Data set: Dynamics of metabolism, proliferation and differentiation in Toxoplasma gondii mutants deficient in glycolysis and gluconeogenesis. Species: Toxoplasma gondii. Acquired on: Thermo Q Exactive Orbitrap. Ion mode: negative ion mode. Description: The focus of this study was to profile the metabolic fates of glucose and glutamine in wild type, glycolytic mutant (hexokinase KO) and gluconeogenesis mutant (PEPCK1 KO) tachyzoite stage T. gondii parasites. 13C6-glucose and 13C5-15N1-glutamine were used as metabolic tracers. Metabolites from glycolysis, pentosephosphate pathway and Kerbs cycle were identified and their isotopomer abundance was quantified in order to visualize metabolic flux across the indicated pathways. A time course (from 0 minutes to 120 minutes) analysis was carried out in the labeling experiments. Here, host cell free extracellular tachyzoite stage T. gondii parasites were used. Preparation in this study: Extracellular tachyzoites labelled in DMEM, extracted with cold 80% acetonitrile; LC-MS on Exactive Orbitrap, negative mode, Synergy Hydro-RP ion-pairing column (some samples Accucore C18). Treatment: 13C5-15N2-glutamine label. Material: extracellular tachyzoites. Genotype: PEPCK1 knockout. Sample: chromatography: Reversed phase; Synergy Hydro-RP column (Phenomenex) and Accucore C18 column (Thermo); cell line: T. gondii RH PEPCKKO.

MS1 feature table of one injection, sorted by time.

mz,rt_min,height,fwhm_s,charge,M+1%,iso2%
415.200,12.36,7.9e4,4,-,-,-
529.195,12.36,3.4e5,5,-,-,-
459.192,12.36,1.5e5,5,-,-,-
489.133,12.36,1.0e5,3,-,-,-
459.120,12.36,9.1e4,1,-,-,-
353.231,12.36,6.7e4,5,-,-,-
405.182,12.36,6.0e4,4,-,-,-
390.211,12.37,3.5e5,4,-,-,-
421.145,12.37,2.6e5,4,-,-,-
429.215,12.37,1.3e5,5,-,-,-
457.122,12.37,1.2e5,5,-,-,-
753.474,12.37,1.1e5,3,-,-,-
743.446,12.37,1.0e5,3,-,-,-
603.200,12.37,9.8e4,4,-,-,-
341.179,12.37,7.3e4,5,-,-,-
747.458,12.37,6.5e4,2,-,-,-
453.176,12.37,6.0e4,4,-,-,-
327.164,12.37,6.0e4,23,-,-,-
519.166,12.37,1.6e5,5,-,-,-
451.198,12.37,1.4e5,4,-,-,-
423.143,12.37,1.3e5,3,-,-,-
257.139,12.37,7.6e4,2,-,-,-
717.424,12.37,7.5e4,2,-,-,-
241.108,12.37,7.2e4,4,-,-,-
275.114,12.37,6.5e4,1,-,-,-
557.120,12.37,6.0e4,4,-,-,-
499.162,12.37,2.0e5,4,1,34,-
567.150,12.37,8.1e4,5,-,-,-
593.171,12.37,6.7e4,3,-,-,-
445.243,12.38,2.6e5,3,1,26,-
451.179,12.38,1.7e5,5,1,27,-
394.245,12.38,1.6e5,4,-,-,-
416.266,12.38,1.4e5,4,-,-,-
415.212,12.38,1.3e5,3,1,28,-
438.248,12.38,1.0e5,3,-,-,-
395.220,12.38,9.1e4,5,-,-,-
430.166,12.38,7.6e4,5,-,-,-
665.170,12.38,7.0e4,5,-,-,-
445.229,12.38,6.5e4,3,-,-,-
259.065,12.38,6.1e4,12,-,-,-
